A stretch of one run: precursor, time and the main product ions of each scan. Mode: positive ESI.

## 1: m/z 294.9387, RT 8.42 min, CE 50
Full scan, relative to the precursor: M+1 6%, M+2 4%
53.4162,145
55.5745,158
62.5179,161
90.9766,398
228.4236,1000
243.2375,138

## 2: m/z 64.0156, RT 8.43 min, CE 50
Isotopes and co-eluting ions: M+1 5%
40.7015,825
43.2193,1000
57.2410,766

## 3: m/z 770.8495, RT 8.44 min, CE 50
84.0198,719
226.9516,1000
301.9141,800
375.4305,942

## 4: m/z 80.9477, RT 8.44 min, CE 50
40.8234,32
46.7208,31
65.4666,32
75.8646,30
80.9477,1000

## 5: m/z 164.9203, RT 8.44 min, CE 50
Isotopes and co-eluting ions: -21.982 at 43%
85.8995,108
95.0494,192
119.0495,118
123.0441,118
164.9202,1000

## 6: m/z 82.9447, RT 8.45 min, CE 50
42.0338,400
49.9529,132
82.9446,1000

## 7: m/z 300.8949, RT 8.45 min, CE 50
85.3130,75
139.1329,84
151.4773,71
164.9203,1000
220.6236,75
228.4095,505
228.4399,164

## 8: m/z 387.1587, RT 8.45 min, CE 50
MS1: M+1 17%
62.9439,123
62.9815,136
96.1155,119
319.1713,1000

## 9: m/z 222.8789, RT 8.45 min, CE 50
54.3874,111
62.9302,102
77.7271,98
92.7189,112
93.6261,101
109.5337,109
133.1740,107
164.9203,1000
179.6234,92

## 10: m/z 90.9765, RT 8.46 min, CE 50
44.8155,815
45.0528,1000
52.2397,879
81.1168,759
81.1447,810

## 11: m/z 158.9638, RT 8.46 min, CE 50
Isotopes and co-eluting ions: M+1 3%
41.5221,111
45.1529,101
65.3093,122
68.8438,134
90.1865,118
90.9764,1000
101.5948,118
102.2111,123
110.2572,127
116.7813,130

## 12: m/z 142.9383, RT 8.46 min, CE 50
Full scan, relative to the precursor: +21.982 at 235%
41.2959,903
42.1794,910
53.4830,821
64.5963,885
70.0648,992
76.3293,1000

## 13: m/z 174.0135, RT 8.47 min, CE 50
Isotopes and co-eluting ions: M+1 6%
70.8900,910
123.5176,1000

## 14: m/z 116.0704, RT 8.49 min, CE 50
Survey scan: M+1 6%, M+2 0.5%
70.0650,1000
116.0704,208

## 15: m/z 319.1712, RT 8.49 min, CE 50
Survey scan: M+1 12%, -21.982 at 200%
62.9817,222
65.6533,64
68.1482,60
111.4233,65
160.8550,68
162.4807,53
228.4221,98
319.1710,1000

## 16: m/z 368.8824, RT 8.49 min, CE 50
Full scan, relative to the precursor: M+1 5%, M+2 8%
121.3918,134
164.9205,1000
200.7241,126
228.4072,849
232.9083,217
317.4643,151
333.2741,133

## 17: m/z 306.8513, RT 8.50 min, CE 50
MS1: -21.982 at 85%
71.6981,76
85.3454,72
85.4304,67
98.0959,115
160.0796,74
164.9204,1000
217.4305,80
228.3105,72
228.4176,376

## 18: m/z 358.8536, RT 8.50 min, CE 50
164.9209,1000
195.2047,273
207.9528,302
300.3647,292

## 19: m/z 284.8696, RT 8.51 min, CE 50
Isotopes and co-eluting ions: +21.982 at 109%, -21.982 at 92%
61.1500,104
80.4026,104
164.9204,1000
191.1451,80
204.6974,91
226.1320,95
228.4116,236

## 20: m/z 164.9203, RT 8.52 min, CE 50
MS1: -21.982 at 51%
63.0251,181
84.0660,165
95.0497,364
123.0438,328
164.9203,1000

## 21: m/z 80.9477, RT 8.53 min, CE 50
40.4748,460
40.8383,504
54.0338,1000
54.2273,540
80.9478,807

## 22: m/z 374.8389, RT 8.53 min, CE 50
50.7706,163
68.9686,215
82.4960,162
91.3450,162
131.3910,213
164.9205,1000
228.4174,629
306.8513,444

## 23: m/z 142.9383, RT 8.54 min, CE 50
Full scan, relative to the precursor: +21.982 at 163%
44.0494,688
46.6732,912
70.0650,1000
86.5727,646
95.4635,701
99.4600,688

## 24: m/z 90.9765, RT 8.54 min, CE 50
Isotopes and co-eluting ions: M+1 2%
43.1973,1000
51.7691,884
73.1988,894
83.5964,905

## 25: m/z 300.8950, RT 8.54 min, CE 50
50.4377,105
59.5948,116
94.2865,142
94.4815,122
106.0421,126
142.3069,131
164.9052,158
164.9206,1000
228.4181,821

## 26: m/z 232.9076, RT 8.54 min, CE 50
74.0600,632
86.0965,400
132.1022,178
164.9215,1000

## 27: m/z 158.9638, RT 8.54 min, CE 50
42.9760,565
47.0600,506
90.9770,1000

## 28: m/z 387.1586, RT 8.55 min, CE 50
67.1213,221
68.2821,224
124.7641,228
127.2120,221
228.4160,1000
309.4703,229
319.1715,717

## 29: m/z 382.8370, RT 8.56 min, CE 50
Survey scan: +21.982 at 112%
55.5802,160
56.6186,156
61.2020,160
67.7219,181
92.4745,185
111.3705,189
164.9204,1000
228.3780,190
228.4294,312
247.5979,209
264.3292,226

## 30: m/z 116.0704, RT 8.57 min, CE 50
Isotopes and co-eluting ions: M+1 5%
70.0650,1000
116.0705,220

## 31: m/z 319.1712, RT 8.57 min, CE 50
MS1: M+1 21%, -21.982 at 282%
62.9820,258
174.1297,205
174.9284,240
319.1715,1000

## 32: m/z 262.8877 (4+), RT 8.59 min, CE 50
142.9386,584
164.9198,1000
217.0369,144
228.4090,596
277.8641,161
313.2956,170

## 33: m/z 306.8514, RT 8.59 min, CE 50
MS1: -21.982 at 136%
87.3495,106
108.7757,84
109.9181,79
137.4625,76
147.7888,96
164.9201,1000
228.4058,398

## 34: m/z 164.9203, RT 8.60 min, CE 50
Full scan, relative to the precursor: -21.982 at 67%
66.0692,203
66.8919,233
95.0498,325
120.0805,315
123.0441,512
164.9202,1000

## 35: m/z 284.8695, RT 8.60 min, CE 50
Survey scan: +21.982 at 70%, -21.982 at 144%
65.4922,69
66.4633,77
77.1799,69
100.2257,79
114.6933,86
120.1231,85
164.9202,1000
222.2418,72
228.4245,123

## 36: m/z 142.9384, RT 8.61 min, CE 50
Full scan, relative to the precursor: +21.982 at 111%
40.3354,677
41.1309,587
44.3633,710
48.3019,578
70.0649,1000
98.7279,621
124.9100,561
127.3891,648

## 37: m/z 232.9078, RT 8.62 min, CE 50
56.0493,314
66.9844,259
74.0601,763
86.0964,1000
164.9206,472
213.1626,281

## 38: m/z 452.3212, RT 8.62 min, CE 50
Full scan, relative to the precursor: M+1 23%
58.3441,237
71.1946,290
78.3584,247
118.2801,257
118.3483,322
155.0699,254
186.1324,249
228.4252,1000
381.6297,262

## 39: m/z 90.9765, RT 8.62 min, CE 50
42.2316,783
44.0495,972
52.4935,1000
56.7391,875
77.1441,911

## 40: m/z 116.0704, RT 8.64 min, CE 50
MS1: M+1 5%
70.0650,1000
116.0705,217

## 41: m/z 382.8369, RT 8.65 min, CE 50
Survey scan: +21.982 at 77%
64.1192,107
70.7484,91
94.7817,93
109.0070,97
118.7314,89
127.1761,109
164.9209,1000
170.0148,112
172.5254,100
228.4194,302

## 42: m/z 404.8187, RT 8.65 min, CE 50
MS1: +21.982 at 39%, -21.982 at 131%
51.7637,68
120.5232,73
123.5625,70
124.3992,81
137.6467,68
164.9203,1000
214.2616,70
228.3996,208
228.4322,297

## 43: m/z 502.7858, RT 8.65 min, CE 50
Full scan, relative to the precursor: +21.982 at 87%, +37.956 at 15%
54.2906,227
74.3528,262
85.2467,234
98.7918,281
100.0513,295
164.9208,1000
167.4541,282
228.3676,238
228.4284,449
228.4492,375
278.3257,263
441.6006,280

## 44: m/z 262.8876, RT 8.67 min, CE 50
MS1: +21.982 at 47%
57.0885,50
70.0650,1000
142.9389,151
164.9208,415

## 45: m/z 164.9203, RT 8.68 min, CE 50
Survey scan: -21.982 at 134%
89.0365,482
95.0491,884
119.0489,613
123.0440,825
164.9207,1000

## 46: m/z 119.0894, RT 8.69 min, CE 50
47.0801,416
73.0839,1000
117.3169,420
119.0907,768

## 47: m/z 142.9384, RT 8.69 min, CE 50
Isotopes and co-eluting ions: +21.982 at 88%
43.8453,1000
66.0609,827
70.0651,916
117.1309,963
117.7844,933

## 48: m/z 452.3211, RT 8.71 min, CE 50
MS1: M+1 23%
89.0602,1000
114.0653,504
155.0701,736
327.7639,506

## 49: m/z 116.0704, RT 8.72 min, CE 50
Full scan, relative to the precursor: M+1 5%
70.0650,1000
116.0705,219

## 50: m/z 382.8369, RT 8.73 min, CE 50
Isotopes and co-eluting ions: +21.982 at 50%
72.4068,89
93.4642,88
164.9204,1000
226.9827,96
228.4210,164

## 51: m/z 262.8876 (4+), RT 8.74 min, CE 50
116.6741,87
142.9387,415
164.9204,1000
228.4014,157
228.4315,278
246.6088,108
294.3700,96
332.8340,107
748.9224,94
915.7004,98

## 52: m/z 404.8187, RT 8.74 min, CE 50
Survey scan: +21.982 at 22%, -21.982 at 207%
52.4397,85
58.7076,77
81.0102,85
101.5737,82
109.0881,96
164.9206,1000
228.4061,964
228.4380,345

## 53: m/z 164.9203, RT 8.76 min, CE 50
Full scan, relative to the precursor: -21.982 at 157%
95.0490,786
123.0444,591
146.0258,476
164.9208,1000

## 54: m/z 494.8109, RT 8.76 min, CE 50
65.9336,983
66.0247,764
83.6945,679
93.4335,740
183.7085,662
213.6579,738
215.7650,686
228.3839,1000
228.4472,665
246.4368,723

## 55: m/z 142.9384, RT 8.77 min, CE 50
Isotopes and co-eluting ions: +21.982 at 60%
62.4451,825
68.1914,735
80.7915,803
98.0964,1000
136.4895,659

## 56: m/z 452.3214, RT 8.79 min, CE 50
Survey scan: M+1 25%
87.4481,271
125.1597,266
155.0702,488
197.3383,281
228.4216,1000
283.1866,292
301.5686,319

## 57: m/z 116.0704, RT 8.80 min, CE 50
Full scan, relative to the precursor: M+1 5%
70.0650,1000
116.0705,217

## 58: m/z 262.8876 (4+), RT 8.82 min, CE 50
117.7710,126
142.9386,358
164.9205,1000
228.4172,571
291.0176,102
304.5906,122
305.4596,128
635.9510,121

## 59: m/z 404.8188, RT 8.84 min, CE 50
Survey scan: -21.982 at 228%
86.0402,126
88.8439,121
95.2942,137
164.9204,1000
168.4358,147
174.0759,125
228.4101,227

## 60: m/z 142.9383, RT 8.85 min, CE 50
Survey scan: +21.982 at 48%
41.0132,851
67.1558,836
70.0654,1000
82.7448,825
87.6578,726
98.0964,755
113.4728,710

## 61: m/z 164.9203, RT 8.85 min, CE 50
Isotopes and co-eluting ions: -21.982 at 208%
69.9130,358
95.0491,1000
123.0440,818
164.9197,527

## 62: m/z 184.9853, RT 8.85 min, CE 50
72.0807,1000
92.5957,594

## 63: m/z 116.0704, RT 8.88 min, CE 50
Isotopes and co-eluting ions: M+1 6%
70.0651,1000
116.0705,207

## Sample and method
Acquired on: Thermo Orbitrap Exploris 240
Run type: blank
Sample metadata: material: Bacterial cells
Study: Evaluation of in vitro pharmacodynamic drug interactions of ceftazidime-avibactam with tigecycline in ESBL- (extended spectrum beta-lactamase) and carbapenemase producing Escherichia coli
